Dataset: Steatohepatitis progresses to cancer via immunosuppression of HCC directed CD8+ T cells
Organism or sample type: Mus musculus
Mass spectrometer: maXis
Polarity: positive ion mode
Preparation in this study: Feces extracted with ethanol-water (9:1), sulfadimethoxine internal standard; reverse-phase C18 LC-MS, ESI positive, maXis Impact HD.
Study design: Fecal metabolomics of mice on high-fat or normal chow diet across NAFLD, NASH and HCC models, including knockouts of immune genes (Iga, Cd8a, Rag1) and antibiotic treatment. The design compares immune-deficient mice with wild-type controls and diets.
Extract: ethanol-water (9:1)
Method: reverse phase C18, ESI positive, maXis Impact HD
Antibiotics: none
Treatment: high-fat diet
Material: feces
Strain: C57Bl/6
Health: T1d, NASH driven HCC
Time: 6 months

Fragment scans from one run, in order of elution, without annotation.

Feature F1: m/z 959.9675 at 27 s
959.9682 100
609.0145 12
160.0346 11
606.5297 10
827.2604 10
706.0149 8
866.0376 8
264.1540 8
289.0025 7
332.0978 7
434.7731 7
717.6137 7
762.5361 7
774.8770 7

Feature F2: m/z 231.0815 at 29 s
231.0854 100
141.0280 17
101.0740 14
100.0726 13
204.1267 13
208.1505 13
132.1040 12
164.9875 12
98.9803 11
168.1059 11
102.9685 11
162.9879 10
198.0774 10
144.9886 10

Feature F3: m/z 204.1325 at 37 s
204.1335 100
124.0317 15
169.0913 12
144.0300 11
186.0776 11
140.0197 11
115.0918 10
150.0955 10
169.0591 10
169.1205 10
184.9597 10
174.9786 9
123.0256 8
128.9798 8

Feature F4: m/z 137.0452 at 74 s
137.0437 100
96.9990 10
133.9801 9
108.9968 7
118.0659 6

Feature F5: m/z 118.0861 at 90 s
118.0841 100
99.0425 9

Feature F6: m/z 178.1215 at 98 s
178.1177 100
119.0509 51
167.0206 11
160.0445 11
98.9743 11
102.9472 9
150.0179 9
149.0116 6

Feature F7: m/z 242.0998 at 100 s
127.0502 100
179.1130 21
215.1117 20
162.0539 17
168.0382 17
174.9803 17
219.1234 17
155.0422 16
168.0579 15
219.1458 14
160.0756 13
170.0046 13
230.1265 13
98.9785 12

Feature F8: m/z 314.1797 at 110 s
314.1797 100
116.0724 51
255.1314 34
312.1925 23
155.0771 19
217.1146 19
215.1393 18
277.1282 18
254.1531 17
158.0867 16
120.0707 15
272.0247 15
200.1796 14
227.0171 14

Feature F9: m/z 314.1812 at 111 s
314.1807 100
186.0869 20
215.1415 20
129.1008 15
116.0682 14
255.1175 12
78.0927 11
269.0762 9
96.0856 8
240.0144 8
223.0646 8
210.0624 8
164.9963 7
216.0349 7

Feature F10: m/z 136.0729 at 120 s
136.0716 100
126.6110 7
134.0403 7
113.5882 7
133.9785 5

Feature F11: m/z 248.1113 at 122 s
232.1010 100
230.1118 90
144.0795 85
214.0760 67
230.1413 54
120.0852 53
233.0780 51
175.0977 47
217.0959 45
232.0717 43
137.0573 39
203.1248 37
216.0833 35
225.0473 35

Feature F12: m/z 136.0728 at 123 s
136.0728 100
126.0335 13
123.5392 9

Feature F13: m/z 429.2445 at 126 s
429.2434 100
427.2570 25
314.1703 13
211.1408 9
316.1601 8
217.1200 6
199.0781 6
112.0873 5
197.0953 4
317.1601 4
215.1385 4
427.1422 4
191.0786 4
225.0860 4

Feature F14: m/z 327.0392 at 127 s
308.0291 100
233.0355 85
279.9940 74
246.0416 68
261.0285 58
327.0372 41
260.0193 32
211.1387 23
279.0260 21
247.9807 20
229.1522 19
232.0320 19
234.0393 19
295.0153 17

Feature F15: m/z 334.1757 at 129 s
221.0919 100
175.0855 77
334.1721 69
86.0972 49
222.0942 31
116.0767 21
197.0974 18
249.1214 17
332.1302 17
233.0860 16
254.1330 16
175.1113 16
332.2227 16
139.9958 15

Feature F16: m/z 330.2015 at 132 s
215.1359 100
229.1519 87
311.0095 80
129.1037 59
171.1102 49
328.0368 49
328.2224 49
216.0802 48
299.0953 47
312.1848 47
213.1338 45
185.0908 44
198.0901 43
201.0958 41

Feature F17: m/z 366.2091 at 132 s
366.2103 100
120.0825 55
136.0755 52
229.1494 49
86.0951 36
364.1927 36
235.1183 32
278.1125 27
110.0720 27
345.0958 27
348.1941 24
203.0837 23
247.1376 22
297.1595 21

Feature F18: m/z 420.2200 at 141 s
86.0987 100
99.0910 89
129.1036 81
215.1423 79
418.7014 76
418.1992 75
171.1125 71
218.1125 68
104.0477 65
260.1420 65
273.0772 65
307.1013 65
120.0630 63
215.0795 61

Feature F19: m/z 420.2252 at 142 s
418.2136 100
262.1115 85
116.0723 75
381.0773 65
392.2023 60
223.1350 59
314.1762 59
363.2182 57
266.9974 49
299.0678 49
364.9276 49
127.0893 47
159.0549 47
224.0529 47

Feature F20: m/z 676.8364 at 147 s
231.1319 100
299.1235 37
668.3321 31
213.1244 23
281.1116 20
232.1347 18
317.1311 18
284.1612 17
180.0639 17
171.1151 14
187.1485 14
675.3262 14
175.0789 12
263.0964 12

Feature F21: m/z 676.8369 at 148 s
231.1319 100
676.8381 31
213.1278 24
229.1558 22
213.1151 21
674.2805 21
240.0447 20
156.0649 20
175.0496 20
299.1194 18
418.7546 16
643.2256 16
138.0544 16
360.1952 15

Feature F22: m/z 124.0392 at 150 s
124.0391 100
117.9583 4

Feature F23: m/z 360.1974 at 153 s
360.1942 100
120.0797 60
243.1317 45
116.0733 42
221.1299 38
229.1153 33
130.0505 31
249.1214 29
129.1022 25
358.1994 24
228.1355 23
86.0990 23
170.1297 22
153.0971 22

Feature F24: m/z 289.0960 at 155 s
289.0964 100
243.0900 8
242.0841 7
211.1295 7
234.1222 4
197.0713 4
246.0921 4
166.0936 4
226.1106 4
116.0748 4
153.0546 4
155.0057 4
184.1329 3
210.0217 3

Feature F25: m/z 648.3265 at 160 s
231.1318 100
299.1211 39
648.3188 19
232.1351 16
317.1371 14
219.1360 11
213.1209 10
156.0627 10
645.3044 10
300.1200 9
134.0611 9
180.0636 9
257.1155 8
639.3352 8

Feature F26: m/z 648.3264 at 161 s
231.1320 100
299.1228 31
232.1390 21
156.0672 21
317.1297 19
213.1210 19
180.0618 17
136.0737 14
187.1453 10
646.3631 10
431.1799 10
648.3267 10
222.0963 9
229.0135 9

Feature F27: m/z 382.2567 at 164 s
382.2565 100
268.1674 27
116.0699 19
155.0798 15
364.2492 13
244.1926 10
346.2402 8
120.0786 8
127.0866 7
156.0837 7
215.1400 6
229.1431 6
240.1650 6
292.1247 6

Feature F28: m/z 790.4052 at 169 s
231.1337 100
790.3964 42
299.1234 30
232.1353 21
180.0664 19
156.0633 17
718.4197 12
213.1194 11
361.1645 11
169.1302 10
135.0515 10
419.1837 9
621.3124 9
215.1393 9

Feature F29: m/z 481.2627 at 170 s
481.2629 100
120.0807 12
479.2468 7
110.0705 6
339.2360 6
219.0779 6
381.1773 6
119.0556 6
330.1074 6
86.0979 5
299.1371 5
116.0692 5
467.2335 5
479.7109 5

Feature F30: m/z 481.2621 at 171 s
481.2598 100
417.2066 16
87.0995 11
460.2554 10
140.0753 9
294.1029 8
460.9999 7
433.2043 7
120.0656 7
338.2082 7
479.2846 7
213.1231 6
478.2084 6
408.9022 6

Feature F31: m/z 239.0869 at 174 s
239.0862 100
133.0800 10
206.1631 10
175.1450 10
143.0530 9
183.0804 9
113.1361 8
161.0987 8
221.1573 8
128.1120 7
166.0830 7
156.0959 7
174.0924 7
131.0007 6

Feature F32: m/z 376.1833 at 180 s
376.1811 100
279.1285 14
233.1225 11
116.0692 9
86.0993 9
133.0296 8
336.1700 8
230.1150 7
280.1325 7
251.1315 7
337.1790 7
231.0827 6
232.0677 6
255.0927 6

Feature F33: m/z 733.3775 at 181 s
231.1316 100
376.1814 42
213.1217 33
197.0665 20
232.1341 19
181.0433 19
299.1242 19
651.4377 18
317.1365 18
377.1806 16
565.3122 16
307.9938 15
329.2174 15
731.4053 15

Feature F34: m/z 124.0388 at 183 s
124.0386 100
79.0552 3

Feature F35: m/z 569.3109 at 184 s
569.3145 100
86.0981 6
567.3338 6
566.3928 5
429.1764 4
566.2740 3
499.1920 3
169.0911 3
433.1304 3
243.1037 3
519.3825 3
567.3777 3
529.3156 3
534.9308 3

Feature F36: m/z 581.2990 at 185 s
581.2944 100
120.0794 95
385.2141 83
522.7585 59
449.2201 47
265.1574 36
225.1741 35
121.0852 30
183.1448 26
118.0869 25
523.2505 25
267.1196 25
159.0924 24
368.1887 23

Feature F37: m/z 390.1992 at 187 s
390.1994 100
213.1270 13
273.1237 13
293.1463 12
266.1559 11
87.1023 11
120.0780 11
388.1674 11
144.0860 10
180.1015 10
227.1369 10
334.6989 10
313.1562 10
245.0749 10

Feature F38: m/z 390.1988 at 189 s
390.2027 100
313.1497 32
120.0814 31
293.1444 28
357.2103 24
166.0834 20
388.1378 16
247.1411 15
388.2234 15
373.2173 15
383.1487 14
137.0987 14
372.2243 14
222.1026 13

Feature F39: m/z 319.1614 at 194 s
319.1619 100
283.1068 23
284.1422 22
257.0790 18
317.1159 14
317.1737 14
118.0867 11
159.0754 11
240.1400 11
269.1580 11
215.1028 10
225.1312 10
229.0690 10
291.1713 10

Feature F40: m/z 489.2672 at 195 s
489.2699 100
86.0979 35
116.0701 31
263.1366 31
372.1841 29
259.1021 20
378.1722 17
304.1887 17
331.0929 17
383.0868 17
326.1012 16
371.1408 15
331.1767 15
274.3196 14

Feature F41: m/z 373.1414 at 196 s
293.1855 100
168.1025 75
291.1693 25
294.1894 22
150.0914 20
373.1429 16
166.0852 15
275.1724 12
292.1753 7
273.1599 6
367.0736 5
148.0747 5
116.0719 4
208.0588 4

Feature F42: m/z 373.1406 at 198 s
293.1830 100
168.1009 98
294.1879 33
166.0867 26
150.0931 25
291.1673 22
275.1745 16
373.1393 15
244.1192 9
335.1642 8
244.0922 8
273.1552 7
371.1094 7
344.0626 7

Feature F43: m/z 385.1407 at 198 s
180.1010 100
303.1682 62
304.1687 11
124.0785 10
181.1038 9
383.1922 7
179.0913 5
243.1382 4
229.0958 4
116.0721 4
182.1070 4
305.1739 4
111.0419 3
175.1506 3

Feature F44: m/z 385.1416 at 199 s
303.1685 100
180.1009 89
304.1696 21
124.0745 12
181.1038 12
116.0716 4
273.1020 4
213.1258 4
383.2419 4
301.1568 4
260.0533 3
202.0844 3
305.1655 3
383.2101 3

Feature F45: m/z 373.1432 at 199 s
168.1021 100
293.1802 87
294.1875 33
150.0921 30
166.0861 25
170.1035 19
373.1427 19
169.1063 17
367.0772 17
285.0945 15
333.0808 14
339.1872 13
195.1131 13
332.1528 12

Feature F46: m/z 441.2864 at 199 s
387.2503 100
369.2380 43
86.0989 43
439.2619 36
439.2878 34
229.1565 33
326.2083 31
251.1777 29
183.1175 26
234.0554 24
199.1070 23
405.2595 23
299.2500 21
184.1656 19

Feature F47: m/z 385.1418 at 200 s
180.1006 100
303.1696 87
116.0701 15
124.0748 10
126.0545 9
98.0610 9
304.1733 9
245.1276 8
383.2000 7
333.1685 7
138.0920 6
273.1179 6
114.0494 6
367.2240 5

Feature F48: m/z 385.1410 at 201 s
303.1689 100
180.1011 73
273.1223 18
181.1028 17
116.0684 13
124.0751 13
126.0586 11
383.2000 10
284.1810 9
99.0409 7
274.1157 7
383.1531 7
370.1637 7
244.1779 7

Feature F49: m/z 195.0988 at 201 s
195.0986 100
135.0452 15
103.0431 13
173.9794 12
139.0083 8
170.9566 6
192.0711 6

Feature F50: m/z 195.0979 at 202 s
195.0981 100
135.0441 24
178.0988 9
121.1058 8
173.0612 8
160.1101 7
107.0497 6
112.9853 6
116.9703 6
177.0519 6
111.0782 6
148.9780 6
155.9764 6
188.9716 5

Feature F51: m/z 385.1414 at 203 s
303.1685 100
180.1010 93
304.1712 19
124.0747 11
181.1030 8
245.1241 4
116.0697 4
273.1255 4
126.0547 4
383.2044 4
120.0816 3
305.1827 3
385.1461 2
260.0584 2

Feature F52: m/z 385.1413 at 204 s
303.1682 100
180.1011 60
304.1708 16
116.0712 13
124.0750 12
383.2010 5
245.1235 5
181.1010 4
305.1725 3
138.0923 3
303.1148 3
126.0536 3
383.1621 2
177.0882 2

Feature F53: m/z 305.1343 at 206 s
180.1013 100
305.1300 78
120.0828 24
268.0989 20
232.0174 14
303.2325 14
268.1743 13
303.1334 12
272.1579 10
81.0695 10
187.1411 10
241.1578 10
303.1713 10
269.1683 9

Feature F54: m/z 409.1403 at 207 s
327.1662 100
202.0830 59
325.1524 32
328.1671 21
148.0706 17
326.1526 15
355.2263 11
407.1954 11
339.2263 9
388.2202 6
295.1097 6
354.2503 6
325.1147 6
325.1940 6

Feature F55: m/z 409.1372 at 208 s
327.1660 100
202.0818 45
148.0707 20
325.1550 18
328.1759 14
407.2080 13
407.2459 12
203.0878 11
355.2193 10
168.0995 8
339.2228 7
165.0928 7
314.1699 7
337.2091 7

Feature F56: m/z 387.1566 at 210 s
180.1002 100
305.1845 20
181.1033 11
303.1682 7
306.1862 5
134.0967 5
385.1823 4
138.0907 3
120.0807 3
116.0725 3
304.1683 2
223.1022 2

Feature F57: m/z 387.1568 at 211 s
180.1009 100
305.1818 25
181.1045 11
303.1693 8
134.0953 5
385.1646 5
126.0908 4
121.0883 3
385.2268 3
306.1904 3
328.6799 3
353.2491 3
371.2477 2
307.1913 2

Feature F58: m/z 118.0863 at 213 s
118.0868 100
118.0593 11

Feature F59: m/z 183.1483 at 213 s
183.1449 100
156.1388 77
159.9687 22
141.9546 18
155.0899 16
137.1009 13
152.0584 13
166.1119 13
159.1001 10
164.9778 10
177.9789 9
143.0823 9
129.9932 9
102.0932 7

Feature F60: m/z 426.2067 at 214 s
180.1011 100
305.1832 50
371.2578 46
389.2656 35
424.1926 28
353.2464 27
354.2504 17
157.0971 16
406.2655 12
372.2643 11
389.2349 10
185.1359 10
390.2784 10
159.1143 9

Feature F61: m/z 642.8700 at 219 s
642.8712 100
136.0769 13
367.2008 12
296.1202 11
313.1528 10
279.0971 10
211.1393 9
255.1434 9
295.1374 9
447.2263 8
184.1501 8
197.1244 8
312.1935 8
385.2540 7

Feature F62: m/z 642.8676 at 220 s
642.8726 100
136.0753 27
212.1030 20
180.1059 17
272.1653 15
183.1464 14
287.1152 14
367.2042 12
184.1115 11
283.1082 10
211.1382 9
408.2366 9
255.1424 9
365.1603 9

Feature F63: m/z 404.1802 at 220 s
404.1798 100
351.2305 24
387.2559 23
273.1174 19
386.1610 15
271.2039 14
389.2556 14
164.1027 12
253.1913 12
269.1815 10
370.2378 10
311.2009 9
356.2285 9
337.1983 9

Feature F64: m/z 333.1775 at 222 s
333.1742 100
331.2170 19
299.1982 12
130.0635 11
159.1149 10
236.1238 10
313.1723 9
207.1136 8
79.0582 8
314.1843 8
270.1543 8
315.2369 8
279.0151 7
131.0670 7

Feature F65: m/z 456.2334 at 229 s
116.0707 100
341.1726 47
453.2024 24
454.2185 22
454.2775 17
353.1754 13
259.0663 13
285.1848 12
401.2260 12
437.1342 12
139.0775 12
269.0781 12
129.1016 12
286.1384 12

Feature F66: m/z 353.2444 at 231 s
353.2494 100
315.1961 39
335.2356 38
157.1003 30
147.1092 26
306.2018 24
173.1275 23
169.0973 21
171.1132 19
297.1811 19
316.1507 18
292.0969 18
197.1132 17
145.1010 17

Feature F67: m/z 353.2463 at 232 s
335.2364 100
351.2242 97
333.2119 92
253.1951 86
351.1592 73
253.1571 65
297.1811 63
155.0884 62
133.1060 59
315.1927 59
334.2038 58
83.0876 56
327.1292 56
209.1301 54

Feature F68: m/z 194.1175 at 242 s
194.1143 100
135.0410 26
117.0371 13
145.0159 13
165.0212 11
166.9839 9
131.0874 9
113.9388 8
152.9392 7
188.0138 7

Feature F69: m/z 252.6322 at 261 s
250.1293 100
231.1165 26
249.1237 24
241.1281 24
241.0975 21
141.0410 16
169.0742 16
238.1246 14
164.0866 14
213.0943 14
232.1225 13
243.1102 13
189.0628 13
221.0905 12

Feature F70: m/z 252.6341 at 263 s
250.1295 100
241.1261 73
251.1246 42
179.0401 28
249.1213 26
191.0991 21
103.0233 18
224.1248 18
121.0664 17
231.1429 17
195.0641 15
104.0674 14
223.1176 12
238.1574 12

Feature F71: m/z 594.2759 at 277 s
460.2892 100
478.3004 47
496.3076 41
337.2528 39
338.2533 24
124.0409 22
253.1109 19
592.3350 16
497.3147 15
159.1137 14
479.3055 13
480.2803 13
199.1076 12
122.0701 12

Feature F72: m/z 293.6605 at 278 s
253.1333 100
250.1346 97
241.1335 90
260.1404 67
223.1205 65
262.1370 65
191.1035 64
208.1169 58
244.1351 57
232.1148 45
226.1200 43
237.1173 39
249.1367 39
277.2159 39

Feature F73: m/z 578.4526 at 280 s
578.4545 100
524.4250 10
448.3555 9
511.2668 8
542.4332 6
575.2739 6
575.3456 6
412.3197 6
135.1176 5
171.1435 5
447.2113 5
465.2654 5
198.1395 5
556.2530 5

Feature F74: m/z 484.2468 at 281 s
359.1578 100
484.2455 64
369.2402 47
371.2595 42
447.2746 40
353.2481 35
360.1699 25
481.3218 21
389.2776 18
482.2785 18
370.2396 16
354.2467 16
165.0754 14
383.2558 14

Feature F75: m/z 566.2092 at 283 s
543.1917 100
445.2245 68
427.2143 39
544.1973 23
463.2320 23
525.1832 19
446.2332 19
409.2019 16
428.2142 10
545.1974 7
355.2640 7
371.2456 5
407.1877 5
564.3220 5

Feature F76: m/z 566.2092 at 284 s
543.1928 100
445.2246 60
427.2143 37
525.1826 29
544.1973 21
545.1998 13
446.2227 13
428.2181 11
463.2313 8
409.2005 8
371.2632 6
526.1846 6
410.2040 4
355.2567 4

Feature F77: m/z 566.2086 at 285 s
543.1932 100
445.2240 62
427.2142 46
544.1992 25
525.1849 23
463.2359 15
446.2292 14
409.2032 11
428.2147 8
545.2070 7
371.2569 7
447.2285 6
464.2388 5
526.1840 5

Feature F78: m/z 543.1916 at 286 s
543.1912 100
427.2146 39
525.1952 31
507.5045 30
445.2244 27
519.0029 23
541.1470 21
353.2490 19
443.2007 13
444.1993 13
413.2244 13
354.1650 12
479.2167 12
498.4981 12

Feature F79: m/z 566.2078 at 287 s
543.1921 100
445.2241 71
427.2120 37
525.1816 27
544.1938 22
545.2033 21
409.2043 14
527.2030 12
446.2304 11
429.2270 11
463.2298 10
411.2169 9
428.2148 9
393.2104 8

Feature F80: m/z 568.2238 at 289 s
545.2086 100
527.1990 57
411.2199 42
429.2312 30
546.2085 21
393.2097 19
447.2376 19
543.1914 12
528.1996 10
412.2225 10
465.2499 9
448.2435 8
547.2105 7
509.1847 7

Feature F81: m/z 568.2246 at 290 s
545.2087 100
411.2193 50
527.1978 42
429.2295 29
546.2083 24
447.2418 22
412.2208 16
393.2095 16
528.1978 15
430.2314 12
465.2483 12
509.1854 9
448.2424 8
547.2065 7

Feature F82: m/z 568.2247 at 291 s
545.2055 100
527.1964 60
411.2184 42
546.2089 26
429.2306 26
447.2408 25
393.2088 21
528.1995 15
465.2488 9
412.2190 9
448.2418 7
509.1892 7
430.2313 7
394.2105 6

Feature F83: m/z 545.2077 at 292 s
447.2417 100
527.2043 98
355.2612 93
411.2170 68
429.2273 60
373.2707 57
528.2063 49
429.2975 39
465.2454 38
543.1663 38
407.1613 38
393.2059 35
430.2280 35
527.2998 35

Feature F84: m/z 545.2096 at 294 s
545.2069 100
527.1923 66
355.2610 48
447.2372 21
429.3019 20
412.2263 18
373.2738 17
528.1943 17
478.2155 16
448.2489 14
407.1687 12
226.1609 12
430.2381 12
509.1823 12

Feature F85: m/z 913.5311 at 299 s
355.2628 100
373.2737 86
413.2680 43
389.2672 41
353.2475 32
407.2783 28
374.2759 27
356.2702 25
371.2603 24
506.2701 17
408.3116 16
372.2669 10
369.2340 8
897.5484 8

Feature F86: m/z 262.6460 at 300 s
224.1239 100
242.1348 37
206.1129 26
251.1387 25
215.1196 24
179.0803 23
153.0200 18
184.0716 18
253.9463 18
167.0834 18
256.1497 18
215.7910 16
185.0513 14
132.0848 14

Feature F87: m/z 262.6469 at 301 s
233.1258 100
224.1206 94
251.1381 72
254.1444 54
242.1383 53
215.1212 48
250.1335 33
201.1620 32
261.1244 32
223.1151 31
176.0732 30
259.1342 30
207.0477 29
215.1880 25

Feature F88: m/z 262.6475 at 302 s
233.1335 100
241.1288 49
250.1331 49
215.1188 46
239.1018 38
157.0123 34
224.0963 31
147.1146 30
184.0910 28
169.0736 27
224.1174 26
135.0790 24
177.0906 24
258.2520 23

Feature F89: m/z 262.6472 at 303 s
233.1294 100
250.1264 82
215.1195 52
232.1214 43
205.1022 42
224.1224 35
261.1287 33
145.1033 28
241.1285 28
210.0651 21
203.0984 18
115.9650 17
225.1594 17
242.1358 17

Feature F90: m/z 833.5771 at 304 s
389.2673 100
373.2711 84
371.2562 56
353.2476 51
425.2902 39
355.2595 35
390.2657 25
407.2751 21
391.2805 16
374.2740 15
372.2631 15
387.2567 15
426.2866 14
427.2445 13

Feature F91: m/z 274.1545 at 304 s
250.1317 100
257.1589 26
223.1206 20
245.1376 18
259.1457 17
125.9845 17
169.1129 16
199.0701 15
229.1139 14
205.1032 14
214.1144 13
183.0887 13
239.7543 13
261.8731 12
